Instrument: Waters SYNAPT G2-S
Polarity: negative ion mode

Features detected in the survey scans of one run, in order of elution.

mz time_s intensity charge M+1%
381.118 226 7.5e3 - -
335.074 226 7.2e3 - -
367.102 226 6.4e3 - -
343.139 226 5.3e3 - -
193.050 226 4.7e3 - -
273.006 226 2.9e3 - -
383.170 231 9.8e3 1 17
393.079 231 9.1e3 - -
193.035 231 5.1e3 - -
447.222 231 4.7e3 1 28
394.095 231 3.8e3 1 18
451.158 231 3.0e3 - -
385.168 234 1.6e4 - -
459.149 234 1.4e4 1 23
445.207 234 8.6e3 - -
481.131 234 6.0e3 1 29
241.107 234 5.7e3 - -
263.090 234 5.0e3 - -
397.149 234 4.6e3 - -
197.118 234 3.1e3 - -
377.144 234 3.1e3 1 16
359.134 238 2.0e4 1 18
183.103 238 1.2e4 - -
427.121 238 8.2e3 1 17
457.134 238 6.3e3 1 28
245.139 238 4.2e3 - -
247.155 238 3.1e3 - -
389.217 238 2.9e3 - -
453.138 238 2.1e3 - -
473.128 238 2.1e3 - -
289.165 238 2.0e3 - -
204.066 242 6.2e4 - -
425.144 242 4.7e4 - -
479.116 242 2.6e3 - -
397.113 242 2.3e3 - -
401.181 246 7.5e3 - -
373.149 246 2.3e3 - -
387.074 246 2.2e3 - -
265.107 251 4.9e3 1 15
397.149 251 3.3e3 - -
448.096 251 2.5e3 - -
322.132 251 2.4e3 - -
413.217 251 2.4e3 - -
343.085 251 1.9e3 - -
447.185 254 4.3e3 1 25
375.165 254 3.0e3 1 17
437.108 254 2.9e3 - -
165.056 254 2.7e3 - -
451.121 254 2.5e3 - -
345.154 259 8.4e4 1 15
187.097 259 7.6e4 - -
209.079 259 3.8e4 - -
277.066 259 5.0e3 - -
169.087 259 2.3e3 - -
525.232 259 1.9e3 - -
259.027 262 2.0e4 - -
427.195 262 1.0e4 1 23
385.112 262 5.4e3 - -
433.206 262 3.7e3 - -
541.262 262 2.5e3 1 25
411.127 262 2.4e3 1 31
203.129 262 1.9e3 - -
495.183 262 1.9e3 - -
396.111 266 2.7e4 1 26
373.149 266 3.6e3 - -
495.221 271 8.0e4 - -
337.136 271 1.0e4 - -
243.123 271 6.6e3 - -
455.189 271 5.1e3 - -
449.200 271 4.5e3 - -
364.048 271 3.5e3 - -
389.144 271 2.4e3 - -
345.154 274 1.7e6 1 14
269.150 274 5.3e5 1 12
691.315 274 1.2e5 - -
137.024 274 1.1e5 1 7
145.062 274 9.6e3 - -
361.149 274 8.1e3 - -
411.201 274 2.8e3 - -
405.175 279 1.6e5 1 17
413.141 279 7.1e4 1 17
485.164 279 2.1e4 - -
427.157 279 1.6e4 - -
245.139 279 7.1e3 - -
385.185 279 4.7e3 - -
444.071 279 4.1e3 - -
429.108 279 3.5e3 - -
507.145 279 2.8e3 - -
368.080 279 2.5e3 - -
227.128 279 1.9e3 - -
201.022 282 1.1e4 - -
425.144 282 5.8e3 - -
231.033 282 3.4e3 - -
385.149 282 3.0e3 - -
319.191 287 2.1e4 - -
509.238 287 1.3e4 1 26
217.017 287 7.8e3 - -
481.243 287 3.8e3 - -
333.206 287 2.6e3 - -
273.170 287 1.9e3 - -
363.165 291 5.2e3 1 16
403.113 291 3.0e3 - -
267.122 291 2.7e3 - -
549.231 291 2.7e3 - -
345.155 294 1.1e6 1 14
413.142 294 8.8e4 1 16
481.129 294 9.6e3 1 24
549.116 294 5.1e3 - -
399.184 294 4.9e3 - -
444.071 294 4.5e3 - -
429.109 294 4.0e3 - -
433.112 294 3.5e3 - -
383.170 294 3.4e3 - -
617.104 294 2.2e3 - -
411.072 299 8.8e3 - -
495.257 299 3.0e3 - -
283.118 302 4.0e3 - -
399.130 307 6.4e3 - -
513.233 307 4.0e3 - -
219.064 307 1.9e3 - -
185.118 307 1.8e3 - -
345.155 311 1.4e5 1 14
243.124 311 2.2e4 - -
413.143 311 1.8e4 - -
265.106 311 1.2e4 1 11
425.181 311 1.1e4 1 24
199.134 311 8.4e3 - -
229.018 311 3.5e3 - -
493.167 311 1.8e3 1 22
477.103 315 2.7e4 1 21
499.085 315 8.9e3 1 21
455.155 315 5.2e3 - -
273.171 315 4.3e3 - -
263.129 315 4.1e3 - -
145.931 315 2.5e3 - -
272.096 319 5.3e3 - -
385.186 319 4.4e3 - -
292.116 319 2.2e3 - -
414.166 322 5.4e3 - -
174.956 322 3.9e3 - -
509.238 327 1.0e4 - -
485.166 327 3.6e3 - -
112.986 327 2.8e3 - -
239.903 327 2.0e3 1 13
409.186 331 5.5e3 - -
355.104 331 4.3e3 - -
383.170 331 4.1e3 - -
405.175 331 3.6e3 - -
473.144 335 1.1e5 - -
495.126 335 2.4e4 - -
199.097 335 6.6e3 1 13
274.112 335 4.8e3 - -
221.079 335 4.2e3 1 21
155.108 335 2.5e3 - -
185.119 335 2.4e3 - -
439.160 339 1.7e5 1 20
543.279 339 5.0e4 - -
461.142 339 4.3e4 1 19
451.122 339 2.8e3 - -
383.133 339 2.2e3 - -
377.180 344 1.3e4 1 17
399.162 344 3.7e3 1 19
471.184 344 1.9e3 - -
385.149 347 3.2e3 1 21
401.144 347 2.2e3 1 22
265.105 347 2.1e3 - -
353.086 347 2.1e3 - -
347.169 351 3.4e4 - -
385.185 351 6.5e3 1 21
415.157 351 5.9e3 - -
400.141 351 2.1e3 - -
398.126 355 8.8e3 - -
383.169 355 7.0e3 - -
243.123 355 4.5e3 - -
397.184 355 3.6e3 - -
435.221 355 3.6e3 - -
495.222 359 4.5e4 - -
345.154 359 3.7e4 1 16
199.097 359 2.5e4 - -
413.143 359 2.5e4 - -
449.201 359 9.2e3 - -
517.204 359 8.4e3 - -
537.231 359 7.1e3 - -
477.231 359 5.9e3 - -
435.126 359 5.0e3 - -
409.147 359 3.5e3 - -
259.154 359 2.4e3 - -
349.150 359 1.9e3 - -
541.263 364 1.9e5 1 26
445.206 364 4.6e4 1 21
427.159 364 1.7e4 1 27
183.102 364 1.4e4 - -
609.249 364 1.3e4 1 37
363.202 364 8.0e3 - -
361.149 364 7.5e3 - -
443.190 364 5.9e3 - -
317.123 364 5.7e3 1 14
269.175 364 5.3e3 - -
259.181 364 3.4e3 - -
385.110 364 2.8e3 - -
